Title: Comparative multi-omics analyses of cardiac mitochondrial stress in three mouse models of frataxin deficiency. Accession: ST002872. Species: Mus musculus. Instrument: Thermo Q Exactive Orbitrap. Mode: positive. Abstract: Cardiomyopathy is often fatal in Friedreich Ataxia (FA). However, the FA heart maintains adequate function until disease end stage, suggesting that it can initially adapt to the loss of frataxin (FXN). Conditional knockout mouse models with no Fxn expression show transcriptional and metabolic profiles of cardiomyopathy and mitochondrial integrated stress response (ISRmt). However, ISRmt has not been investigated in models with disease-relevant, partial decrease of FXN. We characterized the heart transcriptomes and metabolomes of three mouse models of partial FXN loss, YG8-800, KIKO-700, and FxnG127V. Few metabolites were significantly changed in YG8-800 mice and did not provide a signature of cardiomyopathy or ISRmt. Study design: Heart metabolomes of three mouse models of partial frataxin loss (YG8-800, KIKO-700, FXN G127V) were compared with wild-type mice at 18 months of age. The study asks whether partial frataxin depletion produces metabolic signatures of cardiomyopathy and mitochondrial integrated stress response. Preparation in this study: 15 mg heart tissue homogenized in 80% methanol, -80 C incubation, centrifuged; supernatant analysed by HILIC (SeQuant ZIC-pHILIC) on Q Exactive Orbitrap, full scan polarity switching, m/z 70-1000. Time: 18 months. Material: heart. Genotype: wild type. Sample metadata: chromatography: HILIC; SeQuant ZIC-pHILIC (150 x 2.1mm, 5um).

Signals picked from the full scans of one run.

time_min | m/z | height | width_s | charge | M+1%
13.37 | 283.019 | 4.5e5 | 14 | 1 | 7
13.37 | 366.096 | 2.2e5 | 11 | 1 | 18
13.37 | 589.044 | 5.7e4 | 14 | - | -
13.37 | 727.123 | 4.5e4 | 9 | - | -
13.37 | 646.076 | 4.3e4 | 9 | - | -
13.37 | 222.112 | 3.0e4 | 96 | - | -
13.39 | 871.060 | 1.3e5 | 10 | 1 | 27
13.39 | 624.095 | 1.1e5 | 9 | - | -
13.41 | 521.066 | 1.5e5 | 10 | 1 | 13
13.41 | 725.925 | 4.9e4 | 31 | - | -
13.41 | 665.038 | 4.7e4 | 15 | - | -
13.41 | 543.048 | 4.4e4 | 9 | - | -
13.43 | 369.249 | 3.1e5 | 22 | 1 | 20
13.43 | 140.011 | 1.7e5 | 14 | - | -
13.43 | 242.042 | 3.3e4 | 11 | - | -
13.45 | 768.032 | 3.7e5 | 11 | 1 | 21
13.45 | 207.005 | 2.4e5 | 11 | - | -
13.45 | 284.052 | 1.3e5 | 11 | - | -
13.45 | 98.984 | 1.3e5 | 14 | - | -
13.45 | 790.011 | 1.1e5 | 12 | 1 | 27
13.45 | 260.053 | 8.8e4 | 11 | - | -
13.45 | 266.042 | 8.0e4 | 11 | - | -
13.45 | 136.056 | 5.4e4 | 39 | - | -
13.45 | 298.187 | 5.3e4 | 24 | - | -
13.45 | 400.244 | 5.1e4 | 71 | - | -
13.45 | 302.063 | 5.0e4 | 11 | - | -
13.45 | 155.081 | 4.8e4 | 157 | - | -
13.45 | 109.028 | 4.4e4 | 11 | - | -
13.45 | 207.078 | 4.3e4 | 17 | - | -
13.45 | 567.061 | 4.1e4 | 12 | - | -
13.45 | 263.027 | 3.8e4 | 25 | - | -
13.45 | 573.999 | 3.4e4 | 12 | - | -
13.45 | 177.088 | 3.3e4 | 24 | - | -
13.45 | 396.091 | 3.3e4 | 7 | - | -
13.45 | 231.134 | 2.8e4 | 88 | - | -
13.47 | 529.971 | 4.8e5 | 11 | 1 | 26
13.47 | 206.077 | 3.9e5 | 20 | - | -
13.47 | 538.083 | 7.3e4 | 11 | - | -
13.47 | 208.075 | 6.1e4 | 17 | - | -
13.47 | 189.151 | 5.4e4 | 14 | - | -
